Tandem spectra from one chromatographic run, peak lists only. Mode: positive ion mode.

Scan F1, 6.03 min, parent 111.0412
68.0512 7
83.0622 10
87.0059 27
88.0061 100
97.0115 92
99.0151 7

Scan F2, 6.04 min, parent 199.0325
74.0982 20
78.9988 8
97.0095 24
100.0776 7
106.9939 34
125.0046 100
128.9527 5
130.0101 5
146.9635 5
148.0207 10
158.0052 41
176.0160 39

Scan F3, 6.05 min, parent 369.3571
67.0560 9
81.0719 16
93.0716 8
95.0874 18
107.0875 9
109.1031 16
119.0876 8
121.0543 12
135.1187 12
139.0646 10
147.1190 21
161.1348 14
186.0247 39
369.3566 100

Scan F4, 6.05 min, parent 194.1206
58.0668 19
107.0510 6
135.0460 65
141.9724 5
149.0621 3
170.9755 6
194.1203 100

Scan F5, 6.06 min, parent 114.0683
68.0512 8
69.0351 1
69.0716 1
72.0461 2
72.0824 1
72.9388 3
79.0560 1
86.0731 11
90.9495 2
91.0029 2
96.0826 1
100.0079 1
104.0837 4
114.0682 100

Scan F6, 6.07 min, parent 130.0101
78.9988 11
84.0462 34
84.0826 49
97.0095 100
120.0256 35

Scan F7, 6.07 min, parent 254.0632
65.0402 6
68.0512 15
92.0513 20
93.0592 22
99.0572 23
108.0463 70
110.0620 8
146.0740 4
147.0811 16
156.0136 98
160.0893 11
188.0847 13
190.1004 5
254.0629 100

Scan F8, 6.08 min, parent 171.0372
55.0559 8
72.0462 48
78.9987 12
83.0873 14
89.0728 58
97.0095 74
120.0256 45
130.0099 36
130.9684 4
148.0206 100
148.9790 14
171.0369 8

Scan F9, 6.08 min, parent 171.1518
55.0559 10
72.0462 53
78.9989 12
83.0873 15
89.0728 58
89.9417 7
97.0095 77
120.0256 41
125.9631 6
130.0099 36
130.9685 7
148.0206 100
148.9791 29
171.1516 89

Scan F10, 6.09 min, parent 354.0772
53.0403 5
80.0515 4
108.0462 5
110.0620 32
121.0542 2
126.0570 50
138.0570 29
140.0187 2
156.0677 8
170.0295 30
185.0547 13
306.0727 2
321.0981 3
354.0768 100

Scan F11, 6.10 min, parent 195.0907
89.0616 7
93.0719 3
95.0509 2
107.0874 2
109.9609 6
110.0732 5
113.9655 4
131.9761 2
133.0878 2
135.0459 3
136.0494 7
137.0986 2
138.0682 38
195.0906 100

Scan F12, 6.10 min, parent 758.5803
60.0825 8
71.0747 4
86.0983 38
125.0018 23
184.0761 100
758.5794 64

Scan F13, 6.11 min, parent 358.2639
55.0559 2
60.0825 10
67.0560 13
69.0716 5
81.0717 41
83.0874 2
85.0303 13
95.0875 46
137.1345 18
144.1039 3
155.1453 12
255.0261 2
358.2637 100

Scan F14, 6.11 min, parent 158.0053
78.9988 11
97.0095 43
106.9939 26
120.0255 4
125.0046 100
130.0101 5
148.0207 12

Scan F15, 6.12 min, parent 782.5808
60.0826 8
71.0746 4
86.0983 40
125.0019 23
184.0761 100
782.5801 73

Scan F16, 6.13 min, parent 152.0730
88.0061 19
97.0115 16
110.0620 91
111.0222 11
152.0729 100

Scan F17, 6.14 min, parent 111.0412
68.0513 7
83.0623 9
87.0059 31
88.0061 100
97.0115 84
99.0150 7
100.0133 6
106.0168 8

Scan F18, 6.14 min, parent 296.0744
65.0404 16
93.0354 13
93.0593 8
94.0669 5
99.0572 7
108.0465 24
134.0621 48
136.0779 14
146.0734 7
160.0893 10
188.0847 12
194.0413 7
198.0247 27
296.0743 100

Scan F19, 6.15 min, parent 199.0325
74.0982 19
78.9989 8
97.0096 23
100.0777 6
106.9939 36
125.0046 100
128.9529 6
130.0098 4
146.9637 5
148.0208 9
158.0052 41
176.0160 35

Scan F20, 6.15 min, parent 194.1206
58.0668 20
107.0509 7
135.0461 61
141.9726 4
170.9754 5
194.1204 100

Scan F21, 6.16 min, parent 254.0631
65.0403 6
68.0513 15
92.0514 17
93.0592 22
99.0573 22
108.0464 68
110.0620 6
147.0814 15
148.0895 4
156.0137 92
160.0893 10
188.0848 14
190.1002 4
254.0630 100

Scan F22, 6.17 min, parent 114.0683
58.0668 1
68.0513 7
69.0718 1
72.0461 2
72.9389 3
79.0558 1
86.0619 2
86.0731 9
90.9495 2
91.0032 3
96.0827 1
100.0079 1
104.0837 2
114.0682 100

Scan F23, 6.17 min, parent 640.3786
60.0824 13
67.0559 7
73.0302 5
79.0560 6
81.0716 8
85.0302 45
91.0561 5
93.0716 7
95.0872 6
107.0874 4
119.0875 4
141.0205 6
464.3424 15
640.3776 100

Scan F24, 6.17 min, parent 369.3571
69.0717 10
81.0717 23
83.0873 8
93.0718 10
95.0874 20
105.0719 10
107.0875 8
109.1032 18
119.0876 12
133.1031 8
135.1189 14
147.1191 23
161.1346 18
369.3566 100

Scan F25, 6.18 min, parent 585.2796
174.0940 3
197.1096 2
211.0893 2
225.1051 10
227.1211 6
239.1213 6
241.1371 2
267.1166 8
282.1163 4
285.1271 14
287.1429 8
299.1432 29
568.2518 4
585.2789 100

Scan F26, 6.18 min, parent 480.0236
122.0620 8
138.0570 52
153.0807 8
169.0219 5
184.0454 92
185.0547 11
292.0932 5
302.0779 8
304.0934 57
306.1093 4
316.0935 13
320.0886 23
400.0650 100
480.0231 15

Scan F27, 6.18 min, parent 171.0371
55.0559 8
72.0462 54
78.9988 12
83.0873 12
89.0728 57
97.0095 79
120.0256 46
130.0099 39
130.9685 4
148.0206 100
148.9792 18
171.0369 8

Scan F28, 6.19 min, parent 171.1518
55.0559 10
72.0462 48
78.9988 13
83.0874 16
89.0728 58
97.0095 76
107.9524 6
120.0256 36
125.9631 6
130.0099 38
130.9686 8
148.0206 100
148.9792 29
171.1516 83

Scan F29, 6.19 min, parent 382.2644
60.0824 9
67.0559 7
71.0508 5
79.0560 8
81.0717 12
85.0303 12
91.0560 14
93.0717 9
95.0874 16
105.0717 8
119.0874 15
133.1034 6
161.1350 10
382.2637 100

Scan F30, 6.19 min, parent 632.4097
95.0875 24
107.0875 22
129.0930 26
145.1034 27
159.1192 23
253.1982 20
385.3152 100
403.3255 35
421.3370 46
439.3478 53
561.3499 20
579.3608 38
597.3713 70
615.3829 61

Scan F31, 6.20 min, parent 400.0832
65.0403 8
92.0514 62
122.0620 26
138.0570 40
140.0726 8
152.0728 33
153.0807 6
168.0679 16
170.0837 8
184.0454 44
185.0547 15
304.0936 13
336.1201 8
400.0830 100

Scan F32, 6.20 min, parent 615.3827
81.0717 20
95.0873 26
129.0931 26
145.1033 25
159.1192 21
349.2943 19
367.3043 20
385.3151 100
403.3261 82
421.3369 59
439.3481 48
561.3500 41
579.3607 40
597.3712 31

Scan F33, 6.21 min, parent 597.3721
81.0716 16
95.0875 20
105.0717 14
107.0875 16
119.0876 13
145.1034 26
159.1193 17
213.1665 13
367.3056 17
385.3158 52
403.3257 19
561.3505 100
579.3611 38
597.3727 29

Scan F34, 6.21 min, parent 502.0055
92.0513 6
122.0621 5
152.0728 3
184.0455 3
185.0547 4
290.0942 16
302.0779 3
304.0933 23
316.0937 5
320.0885 9
338.0966 3
358.1016 3
366.0768 64
502.0053 100

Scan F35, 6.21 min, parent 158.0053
78.9988 11
97.0095 42
106.9939 25
125.0045 100
130.0098 4
148.0207 13

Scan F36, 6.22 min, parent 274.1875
55.0559 10
67.0560 25
81.0717 60
95.0874 57
105.0718 11
119.0875 17
133.1032 9
135.1187 17
137.1345 100
161.1348 48
179.1457 46
197.1567 11
257.1606 51
274.1876 12

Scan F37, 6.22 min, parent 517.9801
92.0513 7
122.0619 4
185.0546 3
293.0770 2
304.0928 14
316.0935 2
318.0720 3
320.0884 6
366.0768 61
517.9796 100

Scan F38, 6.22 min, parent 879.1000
65.0403 5
92.0514 32
122.0621 15
138.0570 33
140.0728 5
152.0730 22
153.0806 5
168.0679 11
170.0834 8
184.0454 37
185.0549 10
304.0930 12
336.1196 11
400.0827 100

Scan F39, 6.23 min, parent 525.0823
122.0622 7
138.0570 50
153.0807 16
184.0454 100
185.0550 8
302.0791 5
304.0937 47
316.0946 9
320.0889 20
335.1114 8
400.0651 43
480.0231 85
525.0815 7

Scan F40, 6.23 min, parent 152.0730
88.0061 18
97.0115 18
110.0620 88
111.0222 12
115.9661 4
152.0728 100

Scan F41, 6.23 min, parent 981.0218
92.0515 5
122.0624 5
184.0455 5
206.0277 8
290.0944 21
304.0933 29
316.0958 4
320.0887 8
338.0966 6
358.1023 9
366.0769 100
502.0052 76
981.0237 52

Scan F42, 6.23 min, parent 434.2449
67.0559 46
81.0717 48
93.0718 23
95.0874 61
107.0874 21
109.1031 34
121.1030 25
163.1504 13
187.1508 23
205.1617 17
223.1724 100
241.1833 31
363.1844 17
381.1967 34

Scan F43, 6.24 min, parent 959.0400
70.0667 6
86.0982 7
120.0826 5
122.0620 5
138.0570 50
153.0808 13
184.0453 100
185.0554 7
304.0934 36
316.0935 8
320.0883 17
400.0651 62
480.0220 35
879.0868 15

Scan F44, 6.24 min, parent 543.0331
92.0514 5
122.0618 5
206.0267 4
290.0942 15
304.0933 20
320.0883 8
366.0769 57
502.0052 100

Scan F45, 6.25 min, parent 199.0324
74.0982 18
78.9988 8
97.0095 20
100.0776 5
106.9939 36
125.0045 100
128.9527 4
130.0099 5
146.9633 4
148.0205 10
158.0052 37
176.0159 37

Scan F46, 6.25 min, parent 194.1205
58.0668 21
107.0510 7
135.0461 67
141.9726 5
170.9757 4
194.1203 100

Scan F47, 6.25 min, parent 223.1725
67.0560 69
79.0561 22
81.0717 65
93.0717 37
95.0874 100
107.0875 32
109.1032 73
121.1032 43
155.9771 33
163.1507 30
187.1511 28
200.9752 48
205.1610 29
223.1721 84

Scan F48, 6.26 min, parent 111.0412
68.0512 7
83.0622 10
87.0059 29
88.0060 100
96.0113 6
97.0114 91
99.0150 9
100.0134 6
106.0167 9

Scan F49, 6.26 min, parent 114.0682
55.0558 1
68.0512 7
69.0717 1
70.0667 1
72.0461 1
72.9388 3
79.0561 1
86.0731 13
90.9494 1
91.0028 2
96.0828 1
104.0838 2
108.9599 1
114.0682 100

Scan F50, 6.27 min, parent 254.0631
65.0403 5
68.0512 14
92.0514 15
93.0592 22
99.0572 19
108.0463 66
110.0622 7
147.0811 13
156.0136 99
160.0894 10
188.0846 12
190.1000 4
254.0628 100

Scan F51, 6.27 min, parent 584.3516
81.0717 15
95.0873 7
105.0718 8
135.1191 8
145.1034 8
147.1190 11
159.1187 22
161.1349 12
173.1349 7
185.1360 6
212.0797 28
355.2677 51
373.2788 100
584.3493 9

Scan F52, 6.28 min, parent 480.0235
122.0620 7
138.0569 44
153.0806 6
169.0218 4
184.0454 79
185.0548 10
292.0934 5
302.0777 6
304.0934 42
316.0934 10
320.0884 19
400.0648 100
480.0238 17

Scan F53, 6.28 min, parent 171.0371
55.0559 11
72.0462 60
78.9988 17
83.0874 15
89.0728 64
89.9417 4
97.0095 90
120.0256 44
125.9629 5
130.0099 40
130.9684 6
148.0206 100
148.9792 19
171.0369 9

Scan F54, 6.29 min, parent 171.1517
55.0559 10
72.0462 49
78.9988 15
83.0873 17
89.0728 62
89.9417 7
97.0095 76
120.0256 40
125.9630 9
130.0099 41
130.9685 11
148.0206 100
148.9792 31
171.1516 85

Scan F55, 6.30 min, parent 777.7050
117.0593 7
169.0672 9
197.0626 14
223.0660 16
259.9604 9
309.9530 6
322.9605 18
323.9688 22
349.9721 6
350.9823 18
379.9597 7
604.7920 8
731.6984 25
777.7046 100

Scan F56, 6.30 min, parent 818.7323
70.0670 12
84.0826 10
86.0984 8
120.0828 24
197.0623 9
223.0651 11
259.9601 6
322.9599 11
323.9691 13
350.9804 14
379.9588 6
604.7935 7
731.6989 9
777.7038 100

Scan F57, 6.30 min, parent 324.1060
71.0508 6
96.0463 6
106.0671 39
108.0463 8
120.0464 14
120.0829 7
137.0490 8
163.1015 25
168.0139 7
175.0886 7
178.0888 24
226.0564 14
266.0631 100
324.1057 33

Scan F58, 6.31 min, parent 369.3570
81.0716 18
83.0875 10
93.0717 10
95.0874 19
105.0718 11
107.0873 9
109.1031 14
119.0876 10
133.1033 9
135.1188 12
147.1189 21
161.1348 17
351.2363 9
369.3567 100

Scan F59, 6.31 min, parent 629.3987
81.0717 18
95.0874 16
107.0875 20
109.1031 19
145.1032 16
253.1988 31
281.2298 16
381.3203 36
399.3309 43
417.3425 27
435.3524 28
453.3636 100
611.3867 35
629.3979 54

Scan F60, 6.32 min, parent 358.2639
55.0559 4
60.0824 11
69.0717 4
81.0717 8
83.0874 3
85.0303 42
95.0874 12
119.0874 5
137.1345 6
144.1042 4
161.1348 10
179.1458 5
197.1565 10
358.2634 100

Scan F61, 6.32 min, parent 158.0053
78.9988 11
97.0095 44
106.9939 26
120.0256 5
125.0046 100
130.0101 4
148.0207 12

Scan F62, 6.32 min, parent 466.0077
121.0543 13
124.0413 8
138.0567 12
139.0649 15
170.0294 100
185.0546 14
278.0780 13
290.0776 41
302.0776 25
303.0856 6
306.0730 16
386.0492 86
406.1808 6
466.0069 14

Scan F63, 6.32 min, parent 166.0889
84.9615 10
103.0560 4
120.0828 100
142.9691 18
166.0885 7

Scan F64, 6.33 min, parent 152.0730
88.0061 23
97.0114 22
110.0620 90
111.0222 14
115.9660 4
133.9770 4
152.0728 100

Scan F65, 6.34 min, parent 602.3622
85.0302 13
141.0204 14
145.1033 16
213.1663 12
227.1457 13
319.2462 18
337.2578 18
355.2675 25
513.2915 50
531.3041 49
549.3096 28
567.3237 100
585.3335 42
602.3606 59

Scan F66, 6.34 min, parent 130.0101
60.9881 4
78.9988 10
84.0462 32
84.0826 44
85.0087 4
97.0095 100
120.0255 37

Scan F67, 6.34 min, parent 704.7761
62.0617 21
86.0619 18
86.0983 38
98.9862 14
109.0304 12
124.0177 12
125.0018 25
127.0409 16
144.0676 12
162.0784 24
184.0760 100
185.0799 14
286.0727 13
704.7761 90

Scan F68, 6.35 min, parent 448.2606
67.0560 9
69.0717 5
81.0717 20
93.0717 5
95.0874 36
107.0874 9
109.1031 30
121.1032 21
123.1189 10
135.1187 5
137.1345 6
177.1662 6
237.1882 100
255.1986 5

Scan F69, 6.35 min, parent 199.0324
74.0982 18
78.9988 9
97.0095 25
100.0776 6
106.9939 40
125.0045 100
128.9529 6
130.0098 5
146.9634 6
148.0206 10
158.0051 42
176.0159 41

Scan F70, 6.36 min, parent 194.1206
58.0668 16
107.0510 7
135.0461 65
141.9723 4
170.9762 4
194.1203 100

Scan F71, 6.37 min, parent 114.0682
68.0512 7
72.0460 1
72.9388 3
79.0558 1
81.9976 1
83.0875 1
86.0618 2
86.0731 11
90.9496 2
91.0032 3
96.0464 1
96.0826 1
104.0839 3
114.0682 100

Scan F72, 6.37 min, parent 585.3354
93.0719 8
95.0875 8
105.0718 9
107.0875 11
133.1029 7
145.1031 10
147.1192 8
159.1190 10
213.1669 12
355.2681 100
373.2788 83
391.2898 31
531.3028 13
549.3133 14

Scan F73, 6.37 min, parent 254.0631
65.0403 5
68.0512 15
92.0513 18
93.0592 22
99.0571 24
108.0463 67
110.0619 7
146.0734 5
147.0816 13
156.0136 100
160.0892 10
188.0846 16
190.1000 4
254.0629 97

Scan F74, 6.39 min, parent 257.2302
67.0560 7
81.0716 10
83.0874 7
93.0718 6
95.0873 14
105.0718 7
109.1032 12
121.1032 8
135.1188 9
147.1189 21
149.1346 8
161.1348 18
175.1508 11
257.2299 100

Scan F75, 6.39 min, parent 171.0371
55.0559 9
72.0462 56
78.9989 13
83.0874 16
89.0728 66
89.9416 4
97.0095 82
120.0256 42
130.0099 35
148.0207 100
148.9790 18
171.0364 7

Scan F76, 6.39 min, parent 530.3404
81.0716 8
95.0874 7
121.1030 6
141.0206 9
147.1189 11
149.1349 4
161.1351 12
175.1504 7
257.2299 100
283.2461 8
433.2648 18
477.2891 5
512.2742 5

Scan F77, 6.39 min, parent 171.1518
55.0559 13
72.0461 62
78.9988 14
83.0874 17
89.0728 69
97.0095 90
107.9522 8
120.0256 45
125.9630 9
130.0099 41
130.9684 12
148.0206 100
148.9791 39
171.1516 99

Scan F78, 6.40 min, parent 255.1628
67.0560 31
79.0561 20
81.0717 46
91.0561 20
93.0718 27
95.0874 37
121.0669 20
131.0874 21
135.0823 21
173.1349 36
201.1304 39
219.1411 100
237.1520 45
255.1620 40

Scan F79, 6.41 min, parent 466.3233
76.0412 24
107.0872 11
158.0833 13
159.1190 13
170.0295 32
209.1353 11
213.1669 12
290.0772 12
337.2570 13
386.0482 23
412.2912 15
430.3013 100
448.3134 32
466.3209 35

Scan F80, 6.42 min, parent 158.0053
78.9988 12
97.0095 44
106.9939 26
120.0254 4
125.0046 100
148.0206 12

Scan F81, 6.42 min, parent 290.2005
67.0559 21
81.0718 27
95.0874 17
135.1189 14
149.1348 29
159.1190 28
177.1304 24
195.1411 60
201.1297 16
213.1515 46
219.1410 35
237.1518 59
255.1626 100
273.1740 26

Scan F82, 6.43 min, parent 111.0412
68.0513 8
79.0007 5
83.0623 7
87.0059 31
88.0061 100
96.0112 5
97.0115 84
99.0154 8
100.0134 6
106.0168 6

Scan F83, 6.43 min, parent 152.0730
88.0061 26
97.0114 24
110.0620 88
111.0222 19
111.0459 4
115.9660 5
133.9765 4
152.0728 100

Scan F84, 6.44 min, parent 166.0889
84.9616 10
103.0562 5
120.0828 100
142.9691 16
166.0884 6

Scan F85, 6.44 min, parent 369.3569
67.0560 9
69.0717 8
81.0718 16
83.0873 11
93.0720 8
95.0875 19
107.0877 8
109.1031 15
121.1031 7
133.1033 7
135.1188 13
147.1190 21
161.1351 19
369.3567 100

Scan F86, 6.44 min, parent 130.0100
78.9988 12
84.0463 32
84.0827 45
97.0095 100
120.0256 34

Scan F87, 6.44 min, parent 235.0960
56.0512 43
57.0716 5
86.0620 7
86.0983 20
102.0569 100
114.0570 7
114.0934 21
132.0676 27
148.0779 5
160.0628 35
179.1093 5
189.0898 20
217.0851 15
235.0961 50

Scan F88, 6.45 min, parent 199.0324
74.0982 21
78.9988 8
97.0095 22
100.0777 7
106.9939 36
125.0045 100
128.9527 5
130.0100 5
146.9635 5
148.0207 9
158.0052 44
176.0159 34

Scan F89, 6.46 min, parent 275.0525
86.0077 9
132.0135 12
144.0465 100
275.0523 19

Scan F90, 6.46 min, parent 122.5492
53.0401 15
56.9664 42
67.0560 18
79.0196 100
80.0513 21
81.0718 44
88.0251 69
94.0671 14
95.0510 69
95.0622 10
96.0464 11
100.0262 37
105.0719 31
118.0370 23

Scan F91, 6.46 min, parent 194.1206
58.0668 17
107.0511 7
135.0461 67
141.9725 6
149.0622 3
170.9756 6
194.1203 100

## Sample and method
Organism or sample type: Homo sapiens
Study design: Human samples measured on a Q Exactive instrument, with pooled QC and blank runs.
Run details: method: Q Exactive
Project: data grenoble-08-06-2020-blabla
